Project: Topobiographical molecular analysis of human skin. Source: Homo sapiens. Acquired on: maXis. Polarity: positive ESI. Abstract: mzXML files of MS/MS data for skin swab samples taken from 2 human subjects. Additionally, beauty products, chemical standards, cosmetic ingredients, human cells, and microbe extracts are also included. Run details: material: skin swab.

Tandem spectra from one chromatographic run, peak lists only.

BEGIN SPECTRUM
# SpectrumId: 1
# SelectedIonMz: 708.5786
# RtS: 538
| Mass | Abund |
| --- | --- |
| 107.0843 | 5 |
| 281.2542 | 4 |
| 307.1118 | 7 |
| 311.9357 | 4 |
| 327.0784 | 5 |
| 337.0979 | 5 |
| 365.1353 | 100 |
| 366.1351 | 10 |
| 367.1359 | 7 |
| 383.1357 | 7 |
| 439.2043 | 12 |
| 440.2020 | 8 |
| 495.2736 | 10 |
| 496.2688 | 5 |
| 607.3958 | 6 |
| 663.4509 | 20 |
| 664.4487 | 8 |
| 708.5851 | 7 |
END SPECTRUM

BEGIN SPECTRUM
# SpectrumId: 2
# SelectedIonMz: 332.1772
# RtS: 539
| Mass | Abund |
| --- | --- |
| 105.0339 | 23 |
| 132.9733 | 5 |
| 143.1055 | 5 |
| 148.9584 | 4 |
| 149.0591 | 100 |
| 150.0654 | 11 |
| 161.0462 | 4 |
| 195.1854 | 4 |
| 247.0904 | 4 |
| 249.2172 | 4 |
| 263.1325 | 4 |
| 330.2326 | 4 |
END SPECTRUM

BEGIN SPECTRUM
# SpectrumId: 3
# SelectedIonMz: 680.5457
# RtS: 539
| Mass | Abund |
| --- | --- |
| 233.1742 | 5 |
| 261.1078 | 4 |
| 307.1071 | 5 |
| 327.0761 | 10 |
| 337.1043 | 56 |
| 338.1051 | 16 |
| 356.7829 | 5 |
| 365.1347 | 100 |
| 366.1385 | 29 |
| 367.1402 | 6 |
| 383.1414 | 11 |
| 384.1437 | 8 |
| 439.2032 | 24 |
| 441.2171 | 4 |
| 495.2613 | 10 |
| 663.4518 | 22 |
| 664.4450 | 16 |
| 677.6047 | 7 |
END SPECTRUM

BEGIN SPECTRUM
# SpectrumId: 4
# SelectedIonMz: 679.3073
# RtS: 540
| Mass | Abund |
| --- | --- |
| 283.2637 | 11 |
| 307.1058 | 3 |
| 327.0793 | 7 |
| 328.0805 | 3 |
| 337.1044 | 60 |
| 338.1059 | 13 |
| 339.1119 | 2 |
| 365.1354 | 100 |
| 366.1393 | 29 |
| 367.1419 | 5 |
| 383.1415 | 5 |
| 439.2043 | 6 |
| 440.2059 | 5 |
| 495.2549 | 4 |
| 663.4539 | 21 |
| 664.4509 | 12 |
| 676.6129 | 6 |
| 677.6153 | 4 |
END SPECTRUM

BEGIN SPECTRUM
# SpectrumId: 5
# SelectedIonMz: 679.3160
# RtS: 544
| Mass | Abund |
| --- | --- |
| 171.1285 | 2 |
| 233.1771 | 3 |
| 283.2629 | 8 |
| 284.2604 | 3 |
| 337.1050 | 59 |
| 338.1072 | 11 |
| 339.0998 | 2 |
| 365.1365 | 100 |
| 366.1391 | 27 |
| 367.1419 | 6 |
| 383.1456 | 3 |
| 384.1281 | 3 |
| 495.2675 | 3 |
| 663.4561 | 5 |
| 664.4550 | 7 |
| 665.4710 | 3 |
| 676.6076 | 8 |
| 677.6115 | 5 |
END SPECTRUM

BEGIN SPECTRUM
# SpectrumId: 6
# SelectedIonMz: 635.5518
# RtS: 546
| Mass | Abund |
| --- | --- |
| 117.0908 | 27 |
| 137.1023 | 15 |
| 157.1266 | 13 |
| 173.1565 | 17 |
| 269.2477 | 18 |
| 283.2623 | 100 |
| 284.2652 | 36 |
| 298.7364 | 15 |
| 337.1075 | 27 |
| 365.1379 | 13 |
| 626.9754 | 20 |
| 627.4711 | 34 |
| 628.4656 | 24 |
| 629.4541 | 19 |
| 629.9578 | 15 |
| 632.0110 | 14 |
| 632.5791 | 37 |
| 633.5774 | 40 |
END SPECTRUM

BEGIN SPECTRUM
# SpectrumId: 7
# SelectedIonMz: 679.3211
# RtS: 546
| Mass | Abund |
| --- | --- |
| 283.2629 | 7 |
| 284.2678 | 4 |
| 337.1042 | 45 |
| 338.1070 | 7 |
| 339.1091 | 2 |
| 365.1357 | 100 |
| 366.1400 | 21 |
| 367.1411 | 3 |
| 663.4528 | 4 |
| 676.6033 | 6 |
| 677.6070 | 3 |
END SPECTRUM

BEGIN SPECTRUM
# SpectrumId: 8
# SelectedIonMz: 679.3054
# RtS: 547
| Mass | Abund |
| --- | --- |
| 283.2620 | 8 |
| 284.2621 | 2 |
| 337.1047 | 47 |
| 338.1077 | 8 |
| 339.1139 | 3 |
| 365.1356 | 100 |
| 366.1371 | 17 |
| 663.4471 | 4 |
| 676.6064 | 4 |
| 677.4631 | 2 |
END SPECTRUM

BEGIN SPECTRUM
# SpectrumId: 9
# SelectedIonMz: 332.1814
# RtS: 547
| Mass | Abund |
| --- | --- |
| 105.0341 | 25 |
| 106.0376 | 7 |
| 129.0703 | 4 |
| 149.0595 | 100 |
| 150.0607 | 19 |
| 151.0576 | 4 |
| 184.8832 | 4 |
| 189.0154 | 5 |
| 198.9448 | 3 |
| 247.8851 | 4 |
| 278.1883 | 4 |
| 295.1878 | 3 |
END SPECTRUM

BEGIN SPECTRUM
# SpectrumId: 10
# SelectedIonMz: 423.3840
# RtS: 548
| Mass | Abund |
| --- | --- |
| 107.9666 | 21 |
| 145.9598 | 19 |
| 151.0944 | 20 |
| 171.1311 | 19 |
| 223.1173 | 23 |
| 250.8964 | 35 |
| 252.8908 | 24 |
| 255.9227 | 19 |
| 271.2383 | 20 |
| 271.2678 | 20 |
| 284.2668 | 19 |
| 312.0028 | 19 |
| 336.8746 | 33 |
| 337.1059 | 100 |
| 337.8571 | 19 |
| 338.1133 | 65 |
| 339.1042 | 19 |
| 420.8798 | 25 |
END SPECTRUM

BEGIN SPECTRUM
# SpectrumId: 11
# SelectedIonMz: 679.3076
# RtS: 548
| Mass | Abund |
| --- | --- |
| 117.0894 | 4 |
| 233.1716 | 4 |
| 279.2042 | 3 |
| 283.2657 | 12 |
| 284.2752 | 5 |
| 337.1041 | 75 |
| 338.1054 | 16 |
| 339.1061 | 3 |
| 365.1363 | 100 |
| 366.1396 | 19 |
| 367.1369 | 8 |
| 383.1408 | 4 |
| 439.1969 | 3 |
| 477.3710 | 3 |
| 664.4377 | 4 |
| 676.6086 | 11 |
| 677.5217 | 4 |
| 677.6111 | 8 |
END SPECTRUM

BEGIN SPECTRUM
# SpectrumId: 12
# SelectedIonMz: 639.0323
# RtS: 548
| Mass | Abund |
| --- | --- |
| 99.0816 | 23 |
| 115.1096 | 31 |
| 173.1563 | 36 |
| 337.1065 | 35 |
| 385.3156 | 23 |
| 405.3113 | 23 |
| 626.9720 | 75 |
| 627.9926 | 22 |
| 629.4557 | 31 |
| 629.4979 | 23 |
| 630.4724 | 21 |
| 635.4857 | 81 |
| 635.6159 | 25 |
| 635.9912 | 100 |
| 636.4894 | 93 |
| 636.9887 | 49 |
| 637.1323 | 22 |
| 637.4586 | 38 |
END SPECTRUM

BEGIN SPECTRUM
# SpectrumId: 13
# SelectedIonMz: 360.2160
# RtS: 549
| Mass | Abund |
| --- | --- |
| 105.0336 | 39 |
| 106.0355 | 3 |
| 107.9656 | 3 |
| 142.1535 | 3 |
| 151.1017 | 3 |
| 162.8049 | 4 |
| 162.9419 | 3 |
| 163.0747 | 100 |
| 164.0799 | 17 |
| 165.0788 | 2 |
| 192.9338 | 3 |
| 221.1112 | 5 |
| 314.0750 | 2 |
| 343.1552 | 2 |
END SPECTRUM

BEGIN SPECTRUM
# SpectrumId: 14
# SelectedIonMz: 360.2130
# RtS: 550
| Mass | Abund |
| --- | --- |
| 105.0325 | 38 |
| 106.8994 | 2 |
| 163.0753 | 100 |
| 164.0779 | 11 |
| 192.9489 | 2 |
| 357.2642 | 3 |
END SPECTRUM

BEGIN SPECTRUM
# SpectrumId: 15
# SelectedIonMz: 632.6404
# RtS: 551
| Mass | Abund |
| --- | --- |
| 115.1120 | 7 |
| 173.1510 | 24 |
| 175.1286 | 8 |
| 180.0943 | 7 |
| 231.1930 | 11 |
| 232.1881 | 8 |
| 283.2616 | 100 |
| 284.2664 | 27 |
| 298.7686 | 8 |
| 299.2362 | 8 |
| 299.7489 | 12 |
| 327.7622 | 8 |
| 337.1026 | 7 |
| 356.7833 | 7 |
| 433.3542 | 8 |
| 485.3456 | 7 |
| 615.5528 | 17 |
| 627.4842 | 19 |
END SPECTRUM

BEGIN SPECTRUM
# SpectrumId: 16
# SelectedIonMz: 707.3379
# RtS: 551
| Mass | Abund |
| --- | --- |
| 166.1248 | 5 |
| 185.1403 | 6 |
| 255.1821 | 5 |
| 300.2001 | 5 |
| 309.2755 | 6 |
| 310.2862 | 5 |
| 311.2908 | 14 |
| 349.2649 | 5 |
| 365.1362 | 100 |
| 366.1400 | 45 |
| 367.1475 | 16 |
| 438.2781 | 5 |
| 643.5236 | 6 |
| 663.4528 | 7 |
| 703.6333 | 6 |
| 704.6467 | 13 |
| 705.5174 | 8 |
| 705.6530 | 6 |
END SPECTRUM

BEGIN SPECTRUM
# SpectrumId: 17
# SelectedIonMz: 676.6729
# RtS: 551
| Mass | Abund |
| --- | --- |
| 241.2158 | 3 |
| 275.2283 | 3 |
| 282.1422 | 3 |
| 283.1785 | 3 |
| 283.2630 | 22 |
| 284.2642 | 6 |
| 285.2712 | 3 |
| 318.1722 | 3 |
| 328.0902 | 3 |
| 336.9637 | 3 |
| 337.1043 | 58 |
| 338.1041 | 5 |
| 365.1360 | 100 |
| 366.1389 | 19 |
| 367.1459 | 3 |
| 407.3137 | 3 |
| 477.3748 | 3 |
| 640.4349 | 3 |
END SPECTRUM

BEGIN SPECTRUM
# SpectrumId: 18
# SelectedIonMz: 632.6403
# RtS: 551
| Mass | Abund |
| --- | --- |
| 101.0927 | 9 |
| 173.1541 | 26 |
| 175.1339 | 9 |
| 232.1905 | 9 |
| 233.1807 | 15 |
| 243.8851 | 8 |
| 261.1049 | 9 |
| 261.2045 | 9 |
| 283.2643 | 100 |
| 284.1430 | 10 |
| 284.2678 | 30 |
| 298.7343 | 9 |
| 338.0999 | 8 |
| 347.2786 | 9 |
| 348.3051 | 9 |
| 433.3524 | 22 |
| 615.5446 | 27 |
| 616.5479 | 9 |
END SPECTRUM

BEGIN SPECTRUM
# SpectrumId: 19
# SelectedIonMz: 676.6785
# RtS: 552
| Mass | Abund |
| --- | --- |
| 117.0959 | 3 |
| 141.1596 | 3 |
| 211.1701 | 4 |
| 216.9152 | 3 |
| 231.0663 | 3 |
| 240.9318 | 3 |
| 243.9379 | 3 |
| 283.2646 | 36 |
| 284.2672 | 7 |
| 289.1149 | 4 |
| 337.1029 | 85 |
| 338.1059 | 7 |
| 339.1046 | 3 |
| 365.1362 | 100 |
| 366.1390 | 17 |
| 478.3908 | 3 |
| 506.8454 | 3 |
| 660.5895 | 4 |
END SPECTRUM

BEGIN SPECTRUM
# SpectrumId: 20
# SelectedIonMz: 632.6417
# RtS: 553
| Mass | Abund |
| --- | --- |
| 173.1528 | 12 |
| 185.1321 | 9 |
| 201.1135 | 10 |
| 235.1554 | 9 |
| 249.2143 | 9 |
| 283.2621 | 100 |
| 284.2673 | 22 |
| 285.2621 | 17 |
| 291.2216 | 11 |
| 321.1298 | 9 |
| 347.2758 | 11 |
| 365.1430 | 14 |
| 383.2732 | 9 |
| 433.3495 | 18 |
| 436.7559 | 10 |
| 504.3282 | 10 |
| 615.5596 | 13 |
| 629.6875 | 11 |
END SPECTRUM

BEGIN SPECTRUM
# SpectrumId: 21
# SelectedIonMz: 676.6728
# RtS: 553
| Mass | Abund |
| --- | --- |
| 176.1325 | 3 |
| 181.8919 | 4 |
| 198.1273 | 3 |
| 235.1645 | 4 |
| 255.2297 | 3 |
| 269.2489 | 4 |
| 272.1855 | 3 |
| 283.2620 | 27 |
| 284.2648 | 10 |
| 319.7559 | 3 |
| 335.8755 | 5 |
| 337.1038 | 66 |
| 338.1096 | 13 |
| 361.2476 | 3 |
| 365.1356 | 100 |
| 366.1381 | 17 |
| 653.7577 | 4 |
| 673.4766 | 3 |
END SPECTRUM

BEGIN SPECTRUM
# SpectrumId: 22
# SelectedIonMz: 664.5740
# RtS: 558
| Mass | Abund |
| --- | --- |
| 173.1572 | 71 |
| 214.1508 | 40 |
| 231.1964 | 45 |
| 243.1807 | 42 |
| 250.2041 | 46 |
| 322.2389 | 42 |
| 353.0780 | 49 |
| 365.1369 | 52 |
| 373.9571 | 48 |
| 437.1008 | 40 |
| 655.9941 | 83 |
| 656.4947 | 100 |
| 657.0021 | 62 |
| 661.5312 | 46 |
| 661.8440 | 74 |
| 662.1760 | 86 |
| 662.5033 | 65 |
| 662.8148 | 42 |
END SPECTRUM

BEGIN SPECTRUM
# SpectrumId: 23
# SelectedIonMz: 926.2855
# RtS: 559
| Mass | Abund |
| --- | --- |
| 173.1522 | 7 |
| 174.1537 | 4 |
| 221.0875 | 5 |
| 233.1746 | 5 |
| 277.9332 | 5 |
| 309.2726 | 5 |
| 445.3326 | 4 |
| 575.8089 | 4 |
| 615.7996 | 5 |
| 618.6547 | 4 |
| 790.9305 | 4 |
| 841.7446 | 8 |
| 906.5956 | 4 |
| 922.0109 | 100 |
| 923.0118 | 66 |
| 924.0159 | 17 |
| 924.2761 | 4 |
| 924.6812 | 7 |
END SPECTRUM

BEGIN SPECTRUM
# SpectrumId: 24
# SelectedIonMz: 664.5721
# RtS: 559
| Mass | Abund |
| --- | --- |
| 173.1541 | 37 |
| 233.1732 | 34 |
| 269.2487 | 29 |
| 269.7158 | 28 |
| 301.2169 | 30 |
| 349.2614 | 36 |
| 372.8540 | 34 |
| 405.3174 | 33 |
| 417.3259 | 27 |
| 495.2619 | 35 |
| 545.5801 | 28 |
| 656.0015 | 61 |
| 656.4984 | 100 |
| 658.4733 | 63 |
| 659.4856 | 34 |
| 662.1768 | 41 |
| 662.5049 | 46 |
| 662.8377 | 29 |
END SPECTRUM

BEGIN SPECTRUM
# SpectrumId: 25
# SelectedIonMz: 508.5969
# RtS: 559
| Mass | Abund |
| --- | --- |
| 74.9090 | 16 |
| 79.0024 | 14 |
| 95.0891 | 15 |
| 101.1106 | 15 |
| 102.0921 | 18 |
| 130.1186 | 16 |
| 184.1107 | 13 |
| 193.0690 | 17 |
| 220.1777 | 13 |
| 256.1261 | 16 |
| 256.2617 | 100 |
| 257.2679 | 26 |
| 284.2958 | 93 |
| 335.1468 | 15 |
| 337.1015 | 41 |
| 454.4119 | 13 |
| 491.4089 | 15 |
| 506.4868 | 18 |
END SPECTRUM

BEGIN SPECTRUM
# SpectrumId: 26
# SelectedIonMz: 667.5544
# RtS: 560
| Mass | Abund |
| --- | --- |
| 116.1145 | 10 |
| 173.1516 | 17 |
| 174.1611 | 10 |
| 231.1898 | 15 |
| 233.1794 | 10 |
| 237.0524 | 12 |
| 289.2278 | 13 |
| 388.7850 | 16 |
| 518.3600 | 10 |
| 655.9939 | 16 |
| 656.4970 | 31 |
| 656.9932 | 15 |
| 658.4869 | 14 |
| 664.5087 | 85 |
| 665.0109 | 100 |
| 665.1625 | 10 |
| 665.5107 | 79 |
| 666.0114 | 24 |
END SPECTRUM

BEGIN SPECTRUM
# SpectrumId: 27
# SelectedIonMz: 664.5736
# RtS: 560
| Mass | Abund |
| --- | --- |
| 115.1103 | 42 |
| 117.0905 | 98 |
| 142.1223 | 30 |
| 173.1529 | 51 |
| 231.1937 | 51 |
| 233.1786 | 46 |
| 291.2166 | 40 |
| 338.2511 | 29 |
| 485.3356 | 34 |
| 655.9919 | 55 |
| 656.5090 | 61 |
| 656.8131 | 44 |
| 656.9955 | 39 |
| 658.4744 | 100 |
| 659.9783 | 29 |
| 661.6052 | 38 |
| 662.5069 | 40 |
| 663.0013 | 36 |
END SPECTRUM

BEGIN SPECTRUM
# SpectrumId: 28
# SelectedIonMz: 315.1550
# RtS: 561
| Mass | Abund |
| --- | --- |
| 105.0343 | 12 |
| 107.9667 | 6 |
| 128.1074 | 7 |
| 149.0599 | 100 |
| 150.0618 | 13 |
| 184.8839 | 7 |
| 251.1638 | 7 |
| 253.2162 | 6 |
| 280.1979 | 7 |
| 293.0323 | 8 |
| 313.2608 | 6 |
END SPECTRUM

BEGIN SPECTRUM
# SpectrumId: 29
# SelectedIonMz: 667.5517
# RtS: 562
| Mass | Abund |
| --- | --- |
| 111.1152 | 7 |
| 115.1145 | 10 |
| 173.1533 | 11 |
| 189.8060 | 10 |
| 233.1759 | 8 |
| 243.1803 | 14 |
| 269.7074 | 9 |
| 298.7371 | 9 |
| 328.2589 | 8 |
| 629.6813 | 8 |
| 656.0038 | 21 |
| 656.5029 | 29 |
| 656.9698 | 9 |
| 658.4744 | 10 |
| 664.5051 | 81 |
| 665.0107 | 100 |
| 665.5125 | 31 |
| 666.0066 | 18 |
END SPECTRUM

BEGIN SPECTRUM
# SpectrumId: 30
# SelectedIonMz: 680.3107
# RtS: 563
| Mass | Abund |
| --- | --- |
| 127.1528 | 2 |
| 278.7224 | 2 |
| 283.2637 | 9 |
| 284.2672 | 3 |
| 285.8613 | 2 |
| 309.2726 | 2 |
| 337.1064 | 41 |
| 338.1101 | 12 |
| 341.2679 | 2 |
| 359.2434 | 3 |
| 365.1358 | 100 |
| 366.1399 | 21 |
| 367.1428 | 4 |
| 487.4763 | 2 |
| 660.6000 | 2 |
| 676.6270 | 7 |
| 677.6116 | 8 |
| 678.6000 | 2 |
END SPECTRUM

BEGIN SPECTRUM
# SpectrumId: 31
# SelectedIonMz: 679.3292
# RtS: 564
| Mass | Abund |
| --- | --- |
| 162.0218 | 3 |
| 266.1506 | 3 |
| 272.2004 | 4 |
| 283.2613 | 17 |
| 284.2677 | 4 |
| 303.2392 | 3 |
| 335.2416 | 3 |
| 337.1038 | 62 |
| 338.1060 | 20 |
| 339.1090 | 3 |
| 365.1351 | 100 |
| 366.1385 | 32 |
| 367.1453 | 11 |
| 439.2037 | 4 |
| 663.4457 | 4 |
| 676.6049 | 9 |
| 677.4382 | 3 |
| 677.6135 | 5 |
END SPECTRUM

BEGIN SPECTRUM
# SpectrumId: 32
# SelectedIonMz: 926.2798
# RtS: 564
| Mass | Abund |
| --- | --- |
| 173.2260 | 10 |
| 214.1565 | 8 |
| 228.9102 | 9 |
| 241.2003 | 12 |
| 247.9343 | 11 |
| 248.9178 | 8 |
| 259.9319 | 8 |
| 291.1875 | 9 |
| 298.7418 | 10 |
| 339.9356 | 14 |
| 427.2672 | 10 |
| 453.9427 | 10 |
| 618.5012 | 9 |
| 789.9918 | 27 |
| 798.9974 | 9 |
| 922.0120 | 100 |
| 923.0117 | 33 |
| 924.0176 | 12 |
END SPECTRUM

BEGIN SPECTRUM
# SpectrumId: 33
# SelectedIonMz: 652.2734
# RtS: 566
| Mass | Abund |
| --- | --- |
| 119.0900 | 2 |
| 226.9677 | 2 |
| 243.9375 | 3 |
| 273.1866 | 2 |
| 283.2685 | 2 |
| 298.2838 | 3 |
| 308.8914 | 2 |
| 323.2887 | 3 |
| 337.1045 | 100 |
| 338.1066 | 20 |
| 338.4051 | 3 |
| 339.1085 | 12 |
| 351.8201 | 3 |
| 365.1296 | 3 |
| 438.8063 | 2 |
| 453.2739 | 3 |
| 649.3882 | 3 |
| 649.5454 | 4 |
END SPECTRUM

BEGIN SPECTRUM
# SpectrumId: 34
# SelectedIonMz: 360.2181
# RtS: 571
| Mass | Abund |
| --- | --- |
| 105.0336 | 29 |
| 106.0359 | 8 |
| 158.9669 | 2 |
| 162.8477 | 2 |
| 163.0751 | 100 |
| 164.0796 | 20 |
| 165.0778 | 2 |
| 243.1029 | 2 |
| 342.9226 | 2 |
| 343.1546 | 2 |
END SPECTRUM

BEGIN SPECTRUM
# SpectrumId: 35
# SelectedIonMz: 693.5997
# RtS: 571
| Mass | Abund |
| --- | --- |
| 115.1108 | 49 |
| 173.1541 | 78 |
| 233.1712 | 45 |
| 244.1706 | 34 |
| 269.7208 | 60 |
| 272.6972 | 31 |
| 327.7731 | 35 |
| 353.0813 | 70 |
| 375.2421 | 31 |
| 379.3242 | 31 |
| 381.1113 | 100 |
| 383.8998 | 36 |
| 466.1554 | 36 |
| 501.8927 | 41 |
| 686.0144 | 31 |
| 690.5460 | 35 |
| 690.6224 | 59 |
| 691.5120 | 35 |
END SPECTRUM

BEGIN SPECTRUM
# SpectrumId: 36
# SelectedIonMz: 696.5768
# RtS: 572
| Mass | Abund |
| --- | --- |
| 147.1270 | 10 |
| 173.1561 | 15 |
| 175.1343 | 10 |
| 233.1728 | 14 |
| 269.8841 | 11 |
| 353.0644 | 18 |
| 357.2789 | 10 |
| 365.1359 | 16 |
| 379.9195 | 10 |
| 381.1124 | 19 |
| 389.2673 | 10 |
| 429.2997 | 12 |
| 503.3593 | 14 |
| 693.5299 | 82 |
| 694.0316 | 100 |
| 694.1804 | 10 |
| 694.5323 | 40 |
| 695.0475 | 12 |
END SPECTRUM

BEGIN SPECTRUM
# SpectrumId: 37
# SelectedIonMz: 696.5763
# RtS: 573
| Mass | Abund |
| --- | --- |
| 117.0908 | 13 |
| 173.1553 | 8 |
| 231.1975 | 8 |
| 283.2740 | 12 |
| 337.0994 | 10 |
| 381.1027 | 15 |
| 485.3381 | 9 |
| 516.3840 | 10 |
| 601.4225 | 12 |
| 685.0124 | 10 |
| 687.0223 | 8 |
| 687.4950 | 8 |
| 687.9973 | 8 |
| 693.4601 | 11 |
| 693.5299 | 100 |
| 694.0345 | 92 |
| 694.5276 | 45 |
| 695.0428 | 15 |
END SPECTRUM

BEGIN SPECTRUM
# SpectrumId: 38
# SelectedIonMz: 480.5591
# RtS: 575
| Mass | Abund |
| --- | --- |
| 133.0857 | 30 |
| 141.1129 | 85 |
| 165.9248 | 42 |
| 175.9582 | 38 |
| 200.2064 | 29 |
| 233.0864 | 41 |
| 236.8290 | 29 |
| 240.1483 | 33 |
| 243.9476 | 100 |
| 256.2646 | 35 |
| 269.8644 | 29 |
| 328.9332 | 29 |
| 391.2037 | 30 |
| 399.1920 | 30 |
| 435.3838 | 38 |
| 436.3691 | 29 |
| 437.3623 | 29 |
| 478.3487 | 30 |
END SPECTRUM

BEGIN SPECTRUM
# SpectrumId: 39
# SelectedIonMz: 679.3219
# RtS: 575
| Mass | Abund |
| --- | --- |
| 173.1553 | 3 |
| 203.1621 | 2 |
| 255.2295 | 3 |
| 272.1885 | 2 |
| 327.7550 | 3 |
| 337.1048 | 63 |
| 338.1098 | 8 |
| 339.1068 | 4 |
| 365.1354 | 100 |
| 365.2946 | 3 |
| 366.1379 | 28 |
| 367.1452 | 5 |
| 414.8194 | 3 |
| 538.4514 | 3 |
| 663.4592 | 3 |
| 676.6074 | 4 |
| 677.6118 | 2 |
| 677.6761 | 2 |
END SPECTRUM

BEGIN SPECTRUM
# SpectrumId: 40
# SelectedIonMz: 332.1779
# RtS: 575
| Mass | Abund |
| --- | --- |
| 105.0337 | 20 |
| 106.0349 | 7 |
| 107.9688 | 3 |
| 148.9560 | 3 |
| 149.0606 | 100 |
| 150.0639 | 19 |
| 151.0282 | 4 |
| 203.0665 | 4 |
| 206.9868 | 4 |
| 209.1234 | 3 |
| 213.1160 | 3 |
| 213.9790 | 3 |
| 263.1681 | 3 |
| 279.1973 | 3 |
| 286.8842 | 3 |
| 295.1943 | 3 |
END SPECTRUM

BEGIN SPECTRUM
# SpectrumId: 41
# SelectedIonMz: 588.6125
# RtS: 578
| Mass | Abund |
| --- | --- |
| 107.9627 | 7 |
| 113.0815 | 7 |
| 141.1146 | 9 |
| 198.9537 | 7 |
| 214.9662 | 8 |
| 282.9409 | 8 |
| 283.2626 | 100 |
| 284.2670 | 15 |
| 333.3004 | 9 |
| 337.1027 | 8 |
| 365.1353 | 13 |
| 389.3208 | 8 |
| 389.8837 | 8 |
| 455.0566 | 7 |
| 552.3260 | 7 |
| 572.5165 | 10 |
| 586.3987 | 9 |
| 586.4352 | 7 |
END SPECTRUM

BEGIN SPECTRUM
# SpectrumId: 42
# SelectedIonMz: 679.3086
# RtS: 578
| Mass | Abund |
| --- | --- |
| 233.1796 | 2 |
| 269.2471 | 5 |
| 269.7143 | 3 |
| 283.2658 | 6 |
| 337.1047 | 53 |
| 338.1076 | 11 |
| 339.1139 | 2 |
| 365.1362 | 100 |
| 366.1386 | 26 |
| 367.1436 | 4 |
| 663.4507 | 2 |
| 676.5146 | 2 |
| 676.6123 | 5 |
END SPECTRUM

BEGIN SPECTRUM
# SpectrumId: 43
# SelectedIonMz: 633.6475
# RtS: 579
| Mass | Abund |
| --- | --- |
| 111.1195 | 9 |
| 123.1116 | 9 |
| 133.0823 | 9 |
| 206.9268 | 9 |
| 239.2433 | 8 |
| 255.2342 | 9 |
| 269.2444 | 7 |
| 271.2512 | 7 |
| 283.2619 | 100 |
| 284.2657 | 37 |
| 285.2683 | 7 |
| 327.2981 | 7 |
| 337.1130 | 8 |
| 355.0725 | 7 |
| 365.1379 | 16 |
| 630.8502 | 8 |
| 631.5128 | 11 |
| 631.8943 | 8 |
END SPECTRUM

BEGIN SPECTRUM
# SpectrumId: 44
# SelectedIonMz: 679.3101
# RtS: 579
| Mass | Abund |
| --- | --- |
| 269.2466 | 3 |
| 337.1056 | 39 |
| 338.1074 | 13 |
| 365.1356 | 100 |
| 366.1373 | 20 |
| 677.0217 | 2 |
END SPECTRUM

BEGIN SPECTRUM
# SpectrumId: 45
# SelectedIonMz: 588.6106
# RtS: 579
| Mass | Abund |
| --- | --- |
| 147.0667 | 5 |
| 179.1002 | 7 |
| 247.9100 | 7 |
| 255.2517 | 7 |
| 281.1942 | 6 |
| 282.9507 | 11 |
| 283.2613 | 100 |
| 284.2652 | 16 |
| 293.1722 | 6 |
| 295.2287 | 5 |
| 315.2702 | 5 |
| 337.1065 | 10 |
| 389.3243 | 14 |
| 409.8493 | 7 |
| 440.0068 | 6 |
| 442.9186 | 7 |
| 521.2113 | 7 |
| 571.5324 | 13 |
END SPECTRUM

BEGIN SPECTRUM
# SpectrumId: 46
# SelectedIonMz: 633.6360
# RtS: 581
| Mass | Abund |
| --- | --- |
| 125.0963 | 6 |
| 200.8569 | 5 |
| 226.9560 | 5 |
| 232.2070 | 5 |
| 237.2271 | 6 |
| 241.2188 | 5 |
| 283.2639 | 100 |
| 284.2653 | 27 |
| 285.2634 | 6 |
| 309.2798 | 5 |
| 329.1679 | 6 |
| 359.2587 | 6 |
| 360.8509 | 7 |
| 377.3289 | 7 |
| 430.7596 | 5 |
| 615.5544 | 13 |
| 630.8355 | 5 |
| 631.9346 | 6 |
END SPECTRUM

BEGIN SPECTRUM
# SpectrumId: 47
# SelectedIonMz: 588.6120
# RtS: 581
| Mass | Abund |
| --- | --- |
| 97.1006 | 7 |
| 109.0988 | 5 |
| 111.1133 | 6 |
| 185.1889 | 5 |
| 255.2297 | 5 |
| 281.2111 | 6 |
| 281.2611 | 5 |
| 283.2626 | 100 |
| 284.2654 | 13 |
| 285.2649 | 6 |
| 365.1338 | 12 |
| 368.0400 | 5 |
| 376.8716 | 6 |
| 386.8900 | 5 |
| 389.3256 | 20 |
| 390.3261 | 9 |
| 391.3275 | 10 |
| 571.5369 | 9 |
END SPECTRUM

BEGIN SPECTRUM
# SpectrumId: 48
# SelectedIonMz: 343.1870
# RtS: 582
| Mass | Abund |
| --- | --- |
| 105.0329 | 28 |
| 107.0391 | 5 |
| 107.9661 | 3 |
| 133.0789 | 5 |
| 137.0626 | 4 |
| 140.1455 | 5 |
| 163.0747 | 100 |
| 164.0786 | 16 |
| 165.0833 | 5 |
| 175.0390 | 5 |
| 253.1311 | 5 |
| 258.8989 | 5 |
| 283.1884 | 6 |
| 309.2098 | 5 |
| 341.1125 | 4 |
END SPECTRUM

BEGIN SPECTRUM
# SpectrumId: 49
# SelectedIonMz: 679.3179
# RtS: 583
| Mass | Abund |
| --- | --- |
| 214.1476 | 2 |
| 232.1826 | 2 |
| 250.9056 | 3 |
| 269.7239 | 2 |
| 283.2576 | 5 |
| 327.7592 | 2 |
| 335.3469 | 3 |
| 337.1043 | 49 |
| 338.1079 | 12 |
| 359.7824 | 2 |
| 364.8842 | 2 |
| 365.1360 | 100 |
| 366.1364 | 24 |
| 367.1421 | 3 |
| 385.8148 | 2 |
| 663.4568 | 4 |
| 677.4434 | 2 |
| 677.6094 | 4 |
END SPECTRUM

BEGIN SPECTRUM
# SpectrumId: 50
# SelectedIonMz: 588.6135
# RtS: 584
| Mass | Abund |
| --- | --- |
| 107.9626 | 7 |
| 133.0903 | 6 |
| 158.9612 | 8 |
| 177.0995 | 8 |
| 191.0656 | 6 |
| 195.1243 | 7 |
| 234.8930 | 6 |
| 239.2309 | 7 |
| 283.2614 | 100 |
| 284.2641 | 24 |
| 307.3210 | 10 |
| 337.1054 | 9 |
| 366.1367 | 6 |
| 389.3219 | 12 |
| 390.3227 | 6 |
| 571.5242 | 11 |
| 572.5389 | 7 |
| 573.5300 | 6 |
END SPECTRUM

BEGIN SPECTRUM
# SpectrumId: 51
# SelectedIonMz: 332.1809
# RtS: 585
| Mass | Abund |
| --- | --- |
| 79.0254 | 3 |
| 105.0333 | 33 |
| 106.0366 | 2 |
| 107.9626 | 5 |
| 108.9254 | 2 |
| 125.0562 | 2 |
| 128.9528 | 3 |
| 149.0592 | 100 |
| 149.1841 | 3 |
| 150.0649 | 18 |
| 151.0679 | 3 |
| 167.1178 | 3 |
| 167.1384 | 3 |
| 177.0307 | 3 |
| 251.1765 | 3 |
| 267.1602 | 3 |
| 313.1977 | 2 |
| 315.1255 | 3 |
END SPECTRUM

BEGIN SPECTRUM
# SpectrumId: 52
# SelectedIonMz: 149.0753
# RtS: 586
| Mass | Abund |
| --- | --- |
| 83.0307 | 38 |
| 105.0329 | 100 |
| 105.9543 | 55 |
| 123.9650 | 19 |
| 133.9598 | 53 |
| 146.9807 | 42 |
END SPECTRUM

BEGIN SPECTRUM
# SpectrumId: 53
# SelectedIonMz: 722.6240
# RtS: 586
| Mass | Abund |
| --- | --- |
| 158.9638 | 64 |
| 173.1466 | 94 |
| 217.1347 | 64 |
| 220.1630 | 67 |
| 226.9530 | 61 |
| 231.1900 | 64 |
| 243.9377 | 67 |
| 285.8647 | 67 |
| 291.2146 | 64 |
| 339.2617 | 81 |
| 371.2395 | 72 |
| 381.1131 | 94 |
| 444.8625 | 81 |
| 714.0602 | 67 |
| 720.1930 | 64 |
| 720.2274 | 78 |
| 720.8727 | 83 |
| 721.0604 | 100 |
END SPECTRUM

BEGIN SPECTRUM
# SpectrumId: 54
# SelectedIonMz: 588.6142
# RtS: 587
| Mass | Abund |
| --- | --- |
| 107.9647 | 13 |
| 137.1278 | 8 |
| 226.9552 | 8 |
| 227.1926 | 8 |
| 245.1410 | 7 |
| 250.9404 | 7 |
| 283.2633 | 100 |
| 284.2692 | 15 |
| 298.9196 | 7 |
| 310.2980 | 8 |
| 315.9167 | 8 |
| 336.8745 | 9 |
| 365.1338 | 12 |
| 390.3301 | 15 |
| 533.3332 | 7 |
| 571.5335 | 11 |
| 573.5444 | 11 |
| 585.4771 | 7 |
END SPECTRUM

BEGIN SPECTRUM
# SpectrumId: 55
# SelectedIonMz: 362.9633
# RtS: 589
| Mass | Abund |
| --- | --- |
| 105.0320 | 25 |
| 106.0369 | 11 |
| 107.9648 | 7 |
| 129.9890 | 7 |
| 135.0473 | 8 |
| 135.9847 | 6 |
| 157.9327 | 7 |
| 158.9638 | 12 |
| 163.0758 | 100 |
| 164.0770 | 46 |
| 195.1272 | 6 |
| 199.1416 | 6 |
| 226.9519 | 29 |
| 247.1344 | 6 |
| 277.9213 | 5 |
| 344.1664 | 13 |
| 345.1656 | 7 |
END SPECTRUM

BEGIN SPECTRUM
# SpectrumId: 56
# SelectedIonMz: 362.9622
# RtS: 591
| Mass | Abund |
| --- | --- |
| 98.1281 | 11 |
| 105.0351 | 39 |
| 106.0376 | 11 |
| 107.9658 | 15 |
| 112.0858 | 14 |
| 139.9151 | 12 |
| 158.9650 | 46 |
| 163.0750 | 100 |
| 164.0762 | 45 |
| 165.0804 | 13 |
| 190.1545 | 11 |
| 223.1827 | 17 |
| 226.9473 | 33 |
| 243.1006 | 40 |
| 291.1945 | 12 |
| 344.1652 | 11 |
| 361.2490 | 11 |
END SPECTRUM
